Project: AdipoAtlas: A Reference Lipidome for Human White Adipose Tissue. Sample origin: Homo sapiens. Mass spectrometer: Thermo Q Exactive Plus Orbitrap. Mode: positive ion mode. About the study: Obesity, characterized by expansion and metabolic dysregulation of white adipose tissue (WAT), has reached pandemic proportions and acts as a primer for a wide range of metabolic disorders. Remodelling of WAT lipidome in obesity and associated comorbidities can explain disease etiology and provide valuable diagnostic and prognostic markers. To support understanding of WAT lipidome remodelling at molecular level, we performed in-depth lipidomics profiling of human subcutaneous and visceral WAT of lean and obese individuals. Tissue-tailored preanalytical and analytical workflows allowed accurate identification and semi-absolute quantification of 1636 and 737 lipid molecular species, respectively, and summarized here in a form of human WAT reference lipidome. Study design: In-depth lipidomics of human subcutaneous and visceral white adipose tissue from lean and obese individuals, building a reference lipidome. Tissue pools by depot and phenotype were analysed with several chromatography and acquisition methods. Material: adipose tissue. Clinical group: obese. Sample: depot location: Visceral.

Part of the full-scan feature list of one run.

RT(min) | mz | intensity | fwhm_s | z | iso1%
3.44 | 741.388 | 7.0e5 | 4 | - | -
3.45 | 167.093 | 1.4e6 | 26 | - | -
3.45 | 206.175 | 1.1e6 | 2 | - | -
3.45 | 217.120 | 8.1e5 | 10 | 1 | 14
3.45 | 341.255 | 6.6e5 | 2 | 1 | 23
3.45 | 183.124 | 5.6e5 | 3 | - | -
3.45 | 452.322 | 5.4e5 | 3 | - | -
3.45 | 229.120 | 5.4e5 | 10 | - | -
3.45 | 609.401 | 5.0e5 | 2 | 1 | 27
3.54 | 657.367 | 1.8e6 | 2 | 1 | 29
3.54 | 741.388 | 1.3e6 | 4 | 1 | 33
3.54 | 673.341 | 9.7e5 | 7 | - | -
3.54 | 475.326 | 9.3e5 | 2 | - | -
3.54 | 653.415 | 6.1e5 | 4 | - | -
3.54 | 222.055 | 5.5e5 | 3 | - | -
3.54 | 757.362 | 5.0e5 | 7 | - | -
3.55 | 199.999 | 3.5e6 | 4 | 1 | 4
3.55 | 211.012 | 3.3e6 | 4 | - | -
3.55 | 165.051 | 2.4e6 | 4 | 1 | 8
3.55 | 202.994 | 1.9e6 | 4 | - | -
3.55 | 183.062 | 1.5e6 | 5 | - | -
3.55 | 186.995 | 1.1e6 | 8 | - | -
3.55 | 736.432 | 9.7e5 | 4 | 1 | 37
3.55 | 158.154 | 8.3e5 | 5 | - | -
3.55 | 203.996 | 6.8e5 | 10 | - | -
3.55 | 235.012 | 5.5e5 | 4 | - | -
3.55 | 300.290 | 5.0e5 | 7 | - | -
3.56 | 377.233 | 2.8e6 | 4 | 2 | 38
3.56 | 158.973 | 1.7e6 | 4 | - | -
3.56 | 326.709 | 7.1e5 | 4 | 2 | 47
3.56 | 161.968 | 6.5e5 | 4 | - | -
3.57 | 335.223 | 1.8e6 | 4 | 2 | 26
3.57 | 176.023 | 9.6e5 | 4 | - | -
3.57 | 201.072 | 7.7e5 | 4 | - | -
3.57 | 162.969 | 6.6e5 | 15 | - | -
3.57 | 192.124 | 2.0e6 | 9 | - | -
3.57 | 724.527 | 1.4e6 | 4 | 1 | 40
3.57 | 155.129 | 9.6e5 | 4 | - | -
3.57 | 631.414 | 8.8e5 | 4 | 2 | 76
3.57 | 193.986 | 7.9e5 | 4 | - | -
3.57 | 453.344 | 7.4e5 | 4 | - | -
3.57 | 753.562 | 7.4e5 | 4 | - | -
3.57 | 368.720 | 6.3e5 | 4 | - | -
3.57 | 208.119 | 6.3e5 | 4 | - | -
3.57 | 288.290 | 5.7e5 | 4 | - | -
3.57 | 169.145 | 5.4e5 | 4 | - | -
3.57 | 653.427 | 5.4e5 | 4 | - | -
3.58 | 652.411 | 2.4e6 | 4 | - | -
3.58 | 657.367 | 1.4e6 | 4 | - | -
3.58 | 475.326 | 1.1e6 | 3 | - | -
3.58 | 741.388 | 1.0e6 | 4 | - | -
3.58 | 228.232 | 1.0e6 | 5 | 1 | 22
3.62 | 165.077 | 2.6e6 | 6 | 1 | 7
3.62 | 161.082 | 2.6e6 | 6 | - | -
3.62 | 175.098 | 1.4e6 | 5 | - | -
3.62 | 188.093 | 7.8e5 | 21 | 1 | 12
3.62 | 177.077 | 6.6e5 | 5 | - | -
3.62 | 200.093 | 6.2e5 | 5 | - | -
3.62 | 173.082 | 5.8e5 | 5 | - | -
3.63 | 211.012 | 3.8e6 | 2 | - | -
3.63 | 199.999 | 3.4e6 | 2 | - | -
3.63 | 399.246 | 2.7e6 | 2 | 2 | 34
3.63 | 165.051 | 2.6e6 | 2 | - | -
3.63 | 752.559 | 2.6e6 | 2 | 1 | 50
3.63 | 158.973 | 1.9e6 | 2 | - | -
3.63 | 183.062 | 1.9e6 | 2 | - | -
3.63 | 202.994 | 1.8e6 | 2 | - | -
3.63 | 776.559 | 1.4e6 | 2 | 1 | 41
3.63 | 298.347 | 1.4e6 | 2 | 1 | 23
3.63 | 219.174 | 1.4e6 | 2 | - | -
3.63 | 751.546 | 1.1e6 | 2 | - | -
3.63 | 193.986 | 9.0e5 | 2 | - | -
3.63 | 774.542 | 8.5e5 | 2 | 1 | 48
3.63 | 161.968 | 6.5e5 | 2 | - | -
3.63 | 778.575 | 5.5e5 | 2 | - | -
3.63 | 388.394 | 5.4e5 | 2 | - | -
3.64 | 223.064 | 7.6e5 | 5 | - | -
3.67 | 326.378 | 1.9e6 | 3 | 1 | 19
3.67 | 298.347 | 1.5e6 | 3 | - | -
3.67 | 228.232 | 5.1e5 | 3 | - | -
3.68 | 183.062 | 1.4e6 | 9 | - | -
3.68 | 216.086 | 1.4e6 | 3 | - | -
3.68 | 219.174 | 1.3e6 | 3 | 1 | 16
3.68 | 356.389 | 8.2e5 | 4 | - | -
3.68 | 176.023 | 7.2e5 | 4 | - | -
3.68 | 201.072 | 7.1e5 | 5 | - | -
3.68 | 217.050 | 5.4e5 | 5 | - | -
3.69 | 158.973 | 1.9e6 | 11 | - | -
3.69 | 177.981 | 1.3e6 | 4 | - | -
3.69 | 631.915 | 6.2e5 | 10 | 2 | 48
3.71 | 360.362 | 2.0e6 | 3 | 1 | 26
3.71 | 160.087 | 4.9e5 | 3 | - | -
3.73 | 776.559 | 3.6e6 | 6 | 1 | 51
3.73 | 399.246 | 3.2e6 | 11 | - | -
3.73 | 178.109 | 1.7e6 | 7 | - | -
3.73 | 475.325 | 1.0e6 | 3 | - | -
3.73 | 781.593 | 8.9e5 | 8 | - | -
3.73 | 158.154 | 8.5e5 | 11 | - | -
3.73 | 164.093 | 6.1e5 | 4 | - | -
3.74 | 211.012 | 3.4e6 | 8 | 1 | 5
